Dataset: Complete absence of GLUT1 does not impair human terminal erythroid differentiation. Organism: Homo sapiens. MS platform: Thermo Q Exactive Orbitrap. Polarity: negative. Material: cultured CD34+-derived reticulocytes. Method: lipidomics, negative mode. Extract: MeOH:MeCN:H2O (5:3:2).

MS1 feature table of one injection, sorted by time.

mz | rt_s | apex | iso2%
235.1701 | 35 | 1.8e4 | -
226.1195 | 35 | 1.4e4 | -
221.0815 | 35 | 1.3e4 | -
263.1654 | 36 | 4.2e4 | -
1028.1601 | 36 | 1.4e4 | -
331.1531 | 36 | 4.5e4 | -
141.0214 | 36 | 4.4e4 | -
158.8920 | 36 | 4.3e4 | -
375.1791 | 36 | 2.6e4 | -
249.1858 | 36 | 2.0e4 | -
270.2155 | 36 | 1.2e4 | -
226.9941 | 36 | 1.2e4 | -
221.1906 | 37 | 9.1e4 | -
164.8944 | 37 | 4.8e4 | -
1176.1794 | 37 | 1.3e4 | -
257.1397 | 37 | 1.1e4 | -
205.1592 | 37 | 1.4e5 | -
243.1600 | 37 | 1.0e5 | -
159.8928 | 37 | 7.3e4 | -
271.1090 | 37 | 6.5e4 | -
253.0982 | 37 | 3.9e4 | -
341.1606 | 37 | 1.5e4 | -
311.1866 | 38 | 9.1e4 | -
220.1464 | 38 | 2.0e4 | -
351.1814 | 38 | 1.9e4 | -
345.1473 | 38 | 1.6e4 | -
313.1425 | 38 | 1.6e4 | -
373.1627 | 38 | 1.4e4 | -
221.1541 | 38 | 1.3e4 | -
187.1332 | 38 | 6.4e4 | -
407.1477 | 38 | 4.0e4 | -
367.1293 | 38 | 3.4e4 | -
195.1019 | 38 | 3.2e4 | -
473.1769 | 38 | 2.8e4 | -
141.0100 | 38 | 2.8e4 | -
206.9055 | 38 | 2.1e4 | -
164.3482 | 38 | 2.0e4 | -
394.1481 | 38 | 1.9e4 | -
409.0962 | 38 | 1.7e4 | -
215.1284 | 38 | 1.3e4 | -
213.1129 | 38 | 1.3e4 | -
295.1552 | 38 | 5.8e4 | -
201.9038 | 38 | 3.4e4 | -
207.1384 | 38 | 3.1e4 | -
174.9332 | 38 | 1.8e4 | -
307.1916 | 38 | 1.7e4 | -
226.1193 | 38 | 1.3e4 | -
132.8666 | 38 | 1.1e4 | -
285.2071 | 38 | 1.1e4 | -
191.0819 | 39 | 2.5e4 | -
178.9773 | 39 | 2.0e4 | -
187.0091 | 39 | 1.1e4 | -
235.1448 | 39 | 1.1e4 | -
204.9033 | 39 | 4.9e4 | -
176.0919 | 39 | 1.4e4 | -
184.9848 | 39 | 1.2e4 | -
141.0545 | 39 | 1.0e4 | -
223.1335 | 40 | 1.2e5 | -
141.0215 | 40 | 3.2e4 | -
203.9040 | 40 | 2.2e4 | -
163.0606 | 40 | 1.6e4 | -
202.1078 | 40 | 1.5e4 | -
270.2521 | 40 | 1.3e4 | -
407.1682 | 41 | 1.5e4 | -
239.2014 | 41 | 1.2e4 | -
268.9831 | 41 | 4.8e4 | -
292.1920 | 41 | 4.2e4 | -
204.9398 | 41 | 1.7e4 | -
132.9223 | 41 | 1.5e4 | -
204.0258 | 41 | 1.2e4 | -
325.1657 | 42 | 1.0e5 | -
239.1649 | 42 | 1.5e4 | -
436.2055 | 42 | 1.5e4 | -
162.8924 | 42 | 1.1e5 | -
160.8917 | 42 | 8.5e4 | -
299.1864 | 42 | 6.0e4 | -
194.0928 | 42 | 3.9e4 | -
197.1289 | 42 | 3.6e4 | -
383.0998 | 42 | 3.0e4 | -
171.0665 | 42 | 2.7e4 | -
247.1199 | 42 | 1.9e4 | -
165.0547 | 42 | 1.9e4 | -
471.1195 | 42 | 1.7e4 | -
312.9729 | 42 | 1.5e4 | -
238.1560 | 42 | 1.4e4 | -
320.0672 | 43 | 1.7e5 | -
201.0656 | 43 | 1.6e5 | -
211.1083 | 43 | 7.8e4 | -
389.1170 | 43 | 7.8e4 | -
321.0643 | 43 | 6.4e4 | -
139.0866 | 43 | 5.5e4 | -
401.0725 | 43 | 3.5e4 | -
196.1085 | 43 | 2.9e4 | -
402.0703 | 43 | 2.9e4 | -
193.1087 | 43 | 2.6e4 | -
131.0602 | 43 | 2.6e4 | -
228.0847 | 43 | 2.5e4 | -
246.1247 | 43 | 2.3e4 | -
265.1032 | 43 | 2.1e4 | -
261.0748 | 43 | 1.9e4 | -
232.1089 | 43 | 1.9e4 | -
146.0812 | 43 | 1.8e4 | -
172.1050 | 43 | 1.7e4 | -
237.9739 | 43 | 1.7e4 | -
1117.2090 | 43 | 1.6e4 | -
1177.1774 | 43 | 1.6e4 | -
173.0711 | 43 | 1.5e4 | -
195.0769 | 43 | 1.5e4 | -
189.1024 | 43 | 1.4e4 | -
154.1056 | 43 | 1.3e4 | -
210.1129 | 43 | 1.2e4 | -
301.0969 | 43 | 1.2e5 | -
176.0821 | 43 | 7.2e4 | -
211.0944 | 43 | 6.0e4 | -
263.0664 | 43 | 4.9e4 | -
367.1218 | 43 | 3.3e4 | -
146.0712 | 43 | 3.2e4 | -
159.0667 | 43 | 2.7e4 | -
323.1500 | 43 | 2.6e4 | -
296.0228 | 43 | 2.5e4 | -
166.0611 | 43 | 2.2e4 | -
219.1246 | 43 | 2.1e4 | -
405.0903 | 43 | 2.0e4 | -
289.1668 | 43 | 1.4e4 | -
218.0930 | 43 | 1.4e4 | -
207.1245 | 43 | 1.3e4 | -
160.0969 | 43 | 1.2e4 | -
184.1083 | 43 | 1.2e4 | -
319.0696 | 43 | 1.5e5 | -
285.1193 | 43 | 1.5e5 | 15
391.2078 | 43 | 7.6e4 | -
201.1489 | 43 | 6.0e4 | -
209.1289 | 43 | 5.6e4 | -
222.1245 | 43 | 4.5e4 | -
161.8930 | 43 | 4.5e4 | -
203.0626 | 43 | 4.4e4 | -
202.9026 | 43 | 3.4e4 | -
325.1784 | 43 | 2.7e4 | -
200.9030 | 43 | 2.3e4 | -
213.1239 | 43 | 2.3e4 | -
295.0251 | 43 | 2.1e4 | -
171.0766 | 43 | 1.8e4 | -
227.1286 | 43 | 1.7e4 | -
281.1870 | 43 | 1.3e4 | -
327.1814 | 44 | 7.4e4 | -
156.8937 | 44 | 6.9e4 | -
267.1153 | 44 | 3.1e4 | -
165.1024 | 44 | 3.1e4 | -
245.1504 | 44 | 1.6e4 | -
240.0588 | 44 | 1.5e4 | -
182.1177 | 44 | 1.5e4 | -
171.0265 | 44 | 1.2e4 | -
167.1179 | 44 | 1.2e4 | -
249.1493 | 44 | 6.8e4 | -
269.1508 | 44 | 4.4e4 | -
875.1448 | 44 | 1.7e4 | -
162.0551 | 44 | 1.5e4 | -
214.1525 | 44 | 1.1e4 | -
177.1024 | 45 | 2.7e4 | -
138.0660 | 45 | 2.1e4 | -
179.1011 | 45 | 1.9e4 | -
142.0498 | 45 | 1.7e4 | -
194.8531 | 45 | 1.6e4 | -
165.0852 | 45 | 1.3e4 | -
306.9565 | 45 | 1.4e4 | -
277.0611 | 45 | 1.2e4 | -
264.9519 | 45 | 8.2e4 | -
181.0974 | 45 | 7.1e4 | -
132.0554 | 45 | 6.3e4 | -
180.0770 | 45 | 2.7e4 | -
464.3015 | 45 | 2.0e4 | -
286.1663 | 45 | 1.6e4 | -
134.0711 | 45 | 1.4e4 | -
251.1400 | 45 | 1.4e4 | -
241.1086 | 45 | 1.3e4 | -
214.1443 | 45 | 1.3e4 | -
235.9783 | 46 | 6.0e4 | -
197.0925 | 46 | 5.1e4 | -
337.0825 | 46 | 2.7e4 | -
168.1133 | 46 | 2.4e4 | -
143.0817 | 46 | 1.9e4 | -
266.1511 | 46 | 1.6e4 | -
287.1512 | 46 | 1.5e4 | -
233.1042 | 46 | 1.4e4 | -
245.1401 | 46 | 1.2e4 | -
161.9126 | 46 | 1.0e4 | -
252.1001 | 46 | 8.1e4 | -
166.9741 | 47 | 2.3e4 | -
178.0613 | 47 | 1.6e4 | -
287.1863 | 47 | 1.1e4 | -
163.0867 | 47 | 7.7e4 | -
125.0707 | 47 | 7.2e4 | -
202.0979 | 47 | 3.6e4 | -
229.1091 | 47 | 2.8e4 | -
152.0818 | 47 | 2.8e4 | -
177.0773 | 47 | 2.2e4 | -
175.0615 | 47 | 1.8e4 | -
238.1559 | 47 | 1.5e4 | -
1176.1786 | 47 | 1.2e4 | -
128.0704 | 47 | 1.1e4 | -
159.0553 | 47 | 9.7e3 | -
137.0708 | 47 | 1.3e5 | -
164.0819 | 47 | 1.1e5 | -
151.0865 | 47 | 7.7e4 | -
130.0398 | 47 | 6.2e4 | -
155.1066 | 47 | 4.8e4 | -
182.0814 | 47 | 4.0e4 | -
311.1501 | 47 | 3.8e4 | -
220.1088 | 47 | 3.6e4 | -
135.0552 | 47 | 3.4e4 | -
126.0548 | 47 | 2.9e4 | -
154.0975 | 47 | 2.8e4 | -
174.0663 | 47 | 2.8e4 | -
137.0345 | 47 | 2.1e4 | -
144.0556 | 47 | 2.0e4 | -
157.0508 | 47 | 1.9e4 | -
264.1354 | 47 | 1.8e4 | -
177.0661 | 47 | 1.7e4 | -
241.1555 | 47 | 1.6e4 | -
301.1211 | 47 | 1.5e4 | -
196.0972 | 47 | 1.4e4 | -
167.0703 | 47 | 1.4e4 | -
230.1041 | 47 | 1.2e4 | -
235.1448 | 47 | 1.2e4 | -
189.1025 | 47 | 1.1e4 | -
174.9537 | 47 | 9.7e3 | -
235.1700 | 48 | 5.9e4 | -
345.1471 | 48 | 3.1e4 | -
164.0707 | 48 | 2.7e4 | -
156.0655 | 48 | 2.1e4 | -
151.0753 | 48 | 1.8e4 | -
156.0558 | 48 | 1.2e4 | -
198.1241 | 48 | 1.1e4 | -
391.1739 | 48 | 1.5e5 | -
331.1528 | 48 | 9.9e4 | -
347.1266 | 48 | 2.6e4 | -
164.3484 | 48 | 2.5e4 | -
1028.1591 | 48 | 1.6e4 | -
301.1667 | 48 | 1.4e4 | -
745.1385 | 48 | 1.2e4 | -
210.8483 | 49 | 5.3e4 | -
367.1296 | 49 | 2.4e4 | -
407.1477 | 49 | 2.4e4 | -
190.8550 | 49 | 1.2e4 | -
1117.2118 | 49 | 1.2e4 | -
265.1446 | 49 | 1.7e4 | -
234.1578 | 49 | 1.4e4 | -
251.1401 | 49 | 1.3e4 | -
375.1790 | 50 | 3.1e4 | -
227.1285 | 50 | 1.3e4 | -
307.1552 | 50 | 1.3e5 | -
150.8885 | 50 | 4.1e4 | -
158.0813 | 50 | 2.4e4 | -
150.0661 | 50 | 1.5e5 | -
174.8600 | 50 | 1.3e5 | -
127.0864 | 50 | 1.1e5 | -
248.1404 | 50 | 5.0e4 | -
212.1036 | 50 | 4.2e4 | -
206.0929 | 50 | 3.9e4 | -
185.0923 | 50 | 2.3e4 | -
223.0971 | 50 | 2.1e4 | -
169.0609 | 50 | 2.0e4 | -
145.0508 | 50 | 1.9e4 | -
176.0919 | 50 | 1.4e4 | -
181.0862 | 50 | 1.0e4 | -
279.1601 | 51 | 4.3e4 | -
210.1243 | 51 | 3.0e4 | -
147.0553 | 51 | 2.8e4 | -
161.0710 | 51 | 2.6e4 | -
131.0352 | 51 | 1.3e4 | -
251.1290 | 51 | 1.3e4 | -
267.1715 | 51 | 1.3e4 | -
211.8501 | 51 | 2.7e4 | -
140.0817 | 51 | 2.2e4 | -
238.1194 | 51 | 1.7e4 | -
269.1397 | 51 | 1.6e4 | -
170.0926 | 51 | 1.5e4 | -
223.1196 | 51 | 1.3e4 | -
327.1814 | 52 | 1.4e5 | -
189.0773 | 52 | 2.2e4 | -
179.1068 | 52 | 1.5e4 | -
341.1605 | 52 | 1.3e4 | -
184.1084 | 52 | 1.2e4 | -
876.1452 | 52 | 1.2e4 | -
218.1294 | 52 | 1.1e4 | -
277.1446 | 52 | 1.1e4 | -
165.0771 | 52 | 9.9e3 | -
267.1352 | 52 | 9.8e3 | -
223.1085 | 52 | 1.8e4 | -
270.2155 | 52 | 1.5e4 | -
210.1130 | 52 | 1.5e4 | -
271.1915 | 52 | 3.1e4 | -
213.8466 | 52 | 1.2e4 | -
594.1227 | 52 | 1.1e4 | -
271.2279 | 52 | 1.0e4 | -
192.0659 | 53 | 1.6e5 | -
201.0771 | 53 | 1.3e4 | -
138.0742 | 53 | 1.2e4 | -
251.1650 | 53 | 6.1e4 | -
239.1281 | 53 | 1.6e4 | -
187.0091 | 53 | 1.5e4 | -
214.1443 | 53 | 1.2e4 | -
295.1551 | 54 | 6.7e4 | -
1117.2124 | 54 | 1.1e4 | -
367.1293 | 54 | 1.6e4 | -
372.1662 | 55 | 2.7e4 | -
306.9563 | 55 | 1.1e4 | -
215.1284 | 55 | 1.0e4 | -
178.8581 | 55 | 1.2e5 | -
345.1470 | 55 | 1.7e4 | -
369.1918 | 55 | 1.7e4 | -
394.1482 | 55 | 1.5e4 | -
309.1527 | 55 | 1.3e4 | -
243.1348 | 55 | 1.2e4 | -
257.1506 | 56 | 1.9e4 | -
201.0153 | 56 | 9.9e3 | -
265.1808 | 56 | 1.0e5 | -
267.1604 | 56 | 3.1e4 | -
168.0017 | 56 | 1.3e4 | -
240.1353 | 56 | 1.2e4 | -
245.1504 | 56 | 1.2e4 | -
235.9612 | 56 | 1.1e4 | -
289.1445 | 57 | 1.4e5 | -
375.1584 | 58 | 1.3e5 | -
215.1647 | 58 | 4.3e4 | -
229.1804 | 58 | 3.9e4 | -
208.0971 | 58 | 1.5e4 | -
174.9537 | 58 | 1.0e4 | -
221.1179 | 58 | 3.3e4 | -
283.1917 | 58 | 1.4e4 | -
176.8581 | 58 | 8.7e4 | -
209.8493 | 58 | 5.3e4 | -
191.1069 | 58 | 4.5e4 | -
402.1770 | 58 | 3.8e4 | -
214.8459 | 58 | 2.9e4 | -
139.0501 | 58 | 2.3e4 | -
169.1224 | 59 | 1.3e5 | -
167.0816 | 59 | 8.4e4 | -
377.1562 | 59 | 7.6e4 | -
469.0549 | 59 | 4.4e4 | -
204.1137 | 59 | 4.2e4 | -
181.8563 | 59 | 3.9e4 | -
214.1888 | 59 | 3.9e4 | -
132.8990 | 59 | 3.7e4 | -
167.1067 | 59 | 3.6e4 | -
153.8675 | 59 | 3.6e4 | -
184.8579 | 59 | 3.5e4 | -
283.1663 | 59 | 3.5e4 | -
234.1245 | 59 | 3.5e4 | -
242.2204 | 59 | 3.4e4 | -
228.1600 | 59 | 2.9e4 | -
255.1349 | 59 | 2.9e4 | -
231.1248 | 59 | 2.8e4 | -
168.0657 | 59 | 2.8e4 | -
188.1285 | 59 | 2.5e4 | -
176.9593 | 59 | 2.5e4 | -
146.0236 | 59 | 2.5e4 | -
235.1198 | 59 | 2.3e4 | -
243.1246 | 59 | 2.3e4 | -
252.1353 | 59 | 2.1e4 | -
594.1223 | 59 | 2.0e4 | -
205.1223 | 60 | 1.6e5 | -
409.1162 | 60 | 1.4e5 | -
410.1138 | 60 | 1.4e5 | -
236.4832 | 60 | 1.4e5 | -
292.6583 | 60 | 1.4e5 | -
177.8591 | 60 | 1.3e5 | -
219.1746 | 60 | 1.2e5 | -
451.1648 | 60 | 1.2e5 | -
140.0706 | 60 | 1.2e5 | -
183.1130 | 60 | 1.2e5 | -
149.0709 | 60 | 1.1e5 | -
297.1707 | 60 | 1.1e5 | -
361.1636 | 60 | 1.1e5 | -
135.8936 | 60 | 1.1e5 | -
413.1346 | 60 | 1.0e5 | -
435.1869 | 60 | 9.4e4 | -
221.4968 | 60 | 8.9e4 | -
184.0518 | 60 | 8.7e4 | -
165.0659 | 60 | 8.2e4 | -
230.1394 | 60 | 7.7e4 | -
169.0973 | 60 | 7.3e4 | -
195.1132 | 60 | 7.1e4 | -
409.0950 | 60 | 6.9e4 | -
228.2046 | 60 | 6.9e4 | -
473.2388 | 60 | 6.6e4 | -
399.1896 | 60 | 6.3e4 | -
207.1133 | 60 | 6.2e4 | -
313.0786 | 60 | 6.1e4 | -
170.1177 | 60 | 6.1e4 | -
157.0972 | 60 | 6.0e4 | -
315.1580 | 60 | 5.8e4 | -
182.0927 | 60 | 5.7e4 | -
172.0969 | 60 | 5.5e4 | -
180.8550 | 60 | 5.2e4 | -
367.1084 | 60 | 5.0e4 | -
179.0817 | 60 | 4.9e4 | -
191.0930 | 60 | 4.8e4 | -
223.1447 | 60 | 4.7e4 | -
193.0975 | 60 | 4.7e4 | -
